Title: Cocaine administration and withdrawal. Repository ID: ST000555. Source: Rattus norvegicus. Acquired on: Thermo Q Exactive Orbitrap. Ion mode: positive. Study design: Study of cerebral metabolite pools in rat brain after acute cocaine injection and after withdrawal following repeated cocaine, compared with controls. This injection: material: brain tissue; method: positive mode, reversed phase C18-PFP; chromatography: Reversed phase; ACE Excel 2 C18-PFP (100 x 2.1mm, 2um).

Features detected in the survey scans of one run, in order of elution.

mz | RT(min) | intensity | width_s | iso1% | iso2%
607.5 | 4.59 | 3.3e4 | 3 | - | -
582.0 | 4.59 | 3.2e4 | 3 | - | -
948.2 | 4.59 | 3.0e4 | 3 | - | -
95.4 | 4.60 | 1.4e5 | 7 | - | -
925.9 | 4.60 | 4.9e4 | 2 | - | -
912.3 | 4.60 | 4.3e4 | 2 | - | -
984.9 | 4.61 | 6.4e4 | 2 | - | -
613.1 | 4.61 | 3.5e4 | 1 | 62 | -
628.1 | 4.62 | 3.2e4 | 1 | - | -
254.4 | 4.62 | 3.1e4 | 2 | - | -
835.7 | 4.63 | 4.1e4 | 6 | - | -
200.3 | 4.63 | 3.8e4 | 3 | - | -
514.8 | 4.63 | 3.3e4 | 3 | - | -
223.1 | 4.64 | 9.8e4 | 2 | 21 | -
94.9 | 4.65 | 5.2e4 | 2 | - | -
702.4 | 4.67 | 2.9e4 | 2 | - | -
559.5 | 4.69 | 4.2e4 | 4 | - | -
566.2 | 4.69 | 3.7e4 | 2 | - | -
569.3 | 4.69 | 3.3e4 | 2 | - | -
94.4 | 4.71 | 3.6e4 | 3 | - | -
206.9 | 4.71 | 3.2e4 | 3 | - | -
889.0 | 4.72 | 6.3e4 | 2 | - | -
603.3 | 4.72 | 5.6e4 | 1 | - | -
594.5 | 4.72 | 5.2e4 | 2 | - | -
506.0 | 4.72 | 4.6e4 | 3 | - | -
179.9 | 4.72 | 3.6e4 | 2 | - | -
242.4 | 4.72 | 3.2e4 | 2 | - | -
195.1 | 4.73 | 5.7e4 | 13 | - | -
165.0 | 4.73 | 4.7e4 | 5 | - | -
92.4 | 4.73 | 3.5e4 | 3 | - | -
270.3 | 4.73 | 3.1e4 | 2 | - | -
261.2 | 4.73 | 3.0e4 | 2 | - | -
517.8 | 4.74 | 3.5e4 | 4 | 38 | -
206.3 | 4.74 | 3.2e4 | 6 | - | -
180.4 | 4.75 | 6.5e4 | 13 | - | -
936.4 | 4.75 | 5.2e4 | 2 | - | -
164.4 | 4.75 | 4.1e4 | 3 | - | -
244.2 | 4.75 | 3.3e4 | 2 | - | -
379.0 | 4.76 | 5.1e4 | 2 | - | -
396.1 | 4.77 | 1.2e5 | 1 | - | -
983.8 | 4.77 | 4.9e4 | 2 | - | -
171.2 | 4.78 | 3.5e4 | 6 | - | -
95.3 | 4.79 | 1.2e5 | 5 | - | -
186.1 | 4.79 | 5.3e4 | 7 | - | -
868.8 | 4.80 | 1.1e5 | 3 | - | -
968.4 | 4.80 | 6.2e4 | 2 | - | -
956.5 | 4.80 | 5.7e4 | 3 | - | -
244.2 | 4.80 | 5.3e4 | 1 | - | -
228.2 | 4.80 | 3.1e4 | 4 | - | -
916.0 | 4.83 | 6.0e4 | 3 | - | -
928.5 | 4.83 | 5.9e4 | 3 | - | -
939.2 | 4.83 | 4.5e4 | 2 | - | -
895.2 | 4.84 | 1.3e5 | 2 | - | -
881.3 | 4.84 | 1.2e5 | 2 | - | -
945.3 | 4.84 | 1.2e5 | 3 | - | -
966.5 | 4.84 | 1.2e5 | 2 | - | -
909.4 | 4.84 | 1.2e5 | 4 | - | -
865.5 | 4.84 | 1.2e5 | 3 | - | -
95.4 | 4.84 | 1.1e5 | 4 | - | -
932.8 | 4.84 | 7.2e4 | 4 | - | -
837.9 | 4.84 | 6.4e4 | 4 | - | -
917.0 | 4.85 | 1.5e5 | 3 | 84 | -
857.2 | 4.85 | 1.3e5 | 3 | - | -
951.6 | 4.85 | 1.1e5 | 2 | - | -
907.3 | 4.85 | 1.1e5 | 2 | - | -
890.8 | 4.85 | 9.1e4 | 3 | - | -
963.7 | 4.85 | 8.7e4 | 2 | - | -
871.3 | 4.85 | 6.7e4 | 3 | - | -
832.8 | 4.85 | 6.2e4 | 2 | - | -
886.8 | 4.85 | 5.0e4 | 4 | - | -
856.2 | 4.85 | 3.6e4 | 3 | - | -
940.5 | 4.86 | 9.2e4 | 4 | - | -
894.5 | 4.86 | 8.1e4 | 2 | - | -
814.8 | 4.86 | 5.5e4 | 3 | - | -
911.9 | 4.87 | 1.2e5 | 3 | - | -
863.8 | 4.87 | 9.7e4 | 1 | - | -
874.4 | 4.87 | 9.6e4 | 4 | - | -
977.2 | 4.87 | 8.8e4 | 4 | 71 | -
987.3 | 4.87 | 7.6e4 | 3 | - | -
849.8 | 4.87 | 6.8e4 | 2 | - | -
859.5 | 4.87 | 4.6e4 | 1 | - | -
893.5 | 4.87 | 4.0e4 | 3 | - | -
973.8 | 4.87 | 9.4e4 | 4 | 48 | -
804.0 | 4.87 | 8.8e4 | 4 | - | -
999.9 | 4.87 | 6.6e4 | 3 | - | -
930.9 | 4.87 | 6.5e4 | 3 | - | -
721.1 | 4.87 | 5.7e4 | 4 | - | -
760.2 | 4.87 | 5.5e4 | 3 | - | -
810.5 | 4.87 | 4.6e4 | 4 | - | -
807.9 | 4.87 | 3.9e4 | 1 | - | -
805.1 | 4.88 | 1.1e5 | 2 | - | -
905.1 | 4.88 | 9.0e4 | 3 | - | -
840.6 | 4.88 | 8.7e4 | 3 | - | -
985.0 | 4.88 | 8.5e4 | 4 | - | -
811.8 | 4.88 | 5.9e4 | 2 | - | -
206.3 | 4.88 | 5.4e4 | 2 | - | -
497.9 | 4.88 | 3.7e4 | 2 | - | -
831.0 | 4.89 | 1.1e5 | 4 | - | -
926.3 | 4.89 | 9.2e4 | 2 | - | -
919.5 | 4.89 | 8.8e4 | 1 | 75 | -
